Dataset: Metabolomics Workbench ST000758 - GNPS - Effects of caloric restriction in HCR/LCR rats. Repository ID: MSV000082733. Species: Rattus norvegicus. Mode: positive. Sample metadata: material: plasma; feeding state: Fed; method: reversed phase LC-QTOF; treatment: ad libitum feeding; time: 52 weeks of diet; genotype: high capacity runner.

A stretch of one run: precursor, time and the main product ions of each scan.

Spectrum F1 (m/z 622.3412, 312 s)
225.0650:5 381.0566:4 383.3358:4 384.3369:5 437.1322:11 493.1918:36 509.2064:5 549.2578:22 587.4948:5 605.3125:100

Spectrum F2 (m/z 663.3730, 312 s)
59.0614:1 59.0690:1 661.2663:7 663.3699:100

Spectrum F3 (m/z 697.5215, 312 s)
219.1788:3 383.3284:2 514.4585:15 595.3530:3 610.4813:2 638.4548:18 662.4972:3 695.2952:1 697.5192:100

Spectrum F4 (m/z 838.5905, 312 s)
184.0735:14 655.4739:1 779.4764:1 779.5251:2 784.5817:1 785.4991:1 802.5781:1 820.5834:46 826.5939:2 838.5855:100

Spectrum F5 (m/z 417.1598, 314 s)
147.1152:8 184.0723:14 215.1476:4 229.0050:6 279.1275:4 305.0320:2 335.1744:8 361.0918:5 400.2596:3 417.1591:100

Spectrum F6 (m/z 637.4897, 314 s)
59.0652:2 337.2711:3 577.3552:4 581.2464:3 619.4755:20 620.3198:5 620.3488:6 621.2869:5 637.4884:100

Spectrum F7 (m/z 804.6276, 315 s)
184.0732:17 185.0761:5 786.5906:100

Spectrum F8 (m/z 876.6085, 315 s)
313.2741:5 599.5030:100 858.6041:5 859.5313:18

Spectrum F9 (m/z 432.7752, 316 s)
86.0988:7 162.9516:5 163.0160:8 184.0764:4 256.9664:4 341.1794:100 359.1871:21 415.3420:5 423.7737:22 432.7769:58

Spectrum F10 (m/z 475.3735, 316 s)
163.0734:24 191.1106:20 307.1094:27 345.2791:17 363.1700:31 365.1905:18 415.3566:24 415.3861:24 419.2409:24 475.3783:100

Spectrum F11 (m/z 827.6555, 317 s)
184.0740:18 185.0767:3 809.5868:100

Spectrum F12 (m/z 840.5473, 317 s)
184.0732:8 391.2793:1 780.5538:6 781.4781:7 782.5701:2 804.5831:1 809.5834:3 822.5962:18 832.5754:1 840.5583:100

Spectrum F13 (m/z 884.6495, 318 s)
184.0734:13 808.5815:100 826.5911:48 884.6459:34

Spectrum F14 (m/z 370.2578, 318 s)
118.9214:7 161.1348:7 162.9437:14 180.9578:8 262.2515:38 335.2794:10 335.3432:10 353.3416:21 361.2522:29 370.2573:100

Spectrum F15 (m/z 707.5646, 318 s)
184.0691:2 370.3553:1 494.4893:2 494.5081:1 500.4843:1 518.4797:1 524.5027:16 634.3536:1 648.4949:26 707.5680:100

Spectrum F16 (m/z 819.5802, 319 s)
219.1742:100 220.1774:70 221.1821:20 564.3450:20 565.3441:75 566.3503:80 634.3369:32 690.4028:50 746.4659:37 784.5143:75

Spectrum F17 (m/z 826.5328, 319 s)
184.0740:19 808.5852:100

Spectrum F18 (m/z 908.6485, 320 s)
184.0742:11 283.0279:3 391.2769:4 823.5118:3 832.5894:70 834.6013:6 834.6276:3 848.5709:14 850.6003:100 908.6557:21

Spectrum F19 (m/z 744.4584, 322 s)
184.0720:15 219.1751:100 353.2306:6 405.3084:5 576.2671:8 632.3301:39 684.3783:6 688.3890:39 727.5220:7 744.4588:30

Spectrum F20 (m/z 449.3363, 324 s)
59.0629:76 150.0269:2 192.1153:2 432.3566:12 449.3401:100

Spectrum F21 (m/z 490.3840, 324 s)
59.0630:37 60.0596:8 83.0823:11 100.1129:82 371.2559:14 430.3706:10 431.3644:16 473.3057:5 490.3819:100

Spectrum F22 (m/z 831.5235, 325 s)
184.0721:19 219.1749:21 350.1704:13 568.3348:18 648.5339:10 702.3640:6 772.5233:10 786.5073:100 812.6164:9 813.6082:74

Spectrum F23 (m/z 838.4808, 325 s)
184.0733:28 431.3508:66 780.5463:6 789.5078:7 808.5828:14 809.5817:13 820.5936:90 826.5873:13 827.5923:16 838.4905:100

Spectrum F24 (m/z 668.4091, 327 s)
131.0885:5 159.0793:13 215.1442:11 231.0770:8 253.1217:9 539.2607:15 595.3152:44 615.5047:4 651.3794:100 668.4019:19

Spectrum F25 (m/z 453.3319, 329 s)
88.1130:4 102.1278:1 133.0850:2 187.0371:28 239.1530:3 417.3752:2 435.3828:11 453.3351:100

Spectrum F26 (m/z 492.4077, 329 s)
102.1286:79 193.0927:5 251.0473:18 307.1070:34 363.1701:54 419.2385:40 429.3702:25 429.3867:6 475.2942:100 492.4046:48

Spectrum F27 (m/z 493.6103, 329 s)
102.1277:64 103.1327:19 251.0580:9 307.1197:21 364.1707:44 420.2359:28 430.3720:12 445.3536:13 452.4043:13 476.3036:100

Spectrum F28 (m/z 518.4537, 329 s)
88.1129:36 167.0733:1 367.3351:5 385.3517:5 399.2791:1 421.3467:2 431.3567:15 438.3754:1 483.3869:3 518.4559:100

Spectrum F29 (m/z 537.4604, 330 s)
59.0635:20 59.0708:12 282.0479:13 461.3882:34 504.1090:5 520.1420:14 537.4597:100

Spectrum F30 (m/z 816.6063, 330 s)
184.0744:21 219.1773:3 220.1789:2 763.5526:3 781.5483:2 798.5936:100 816.6013:95
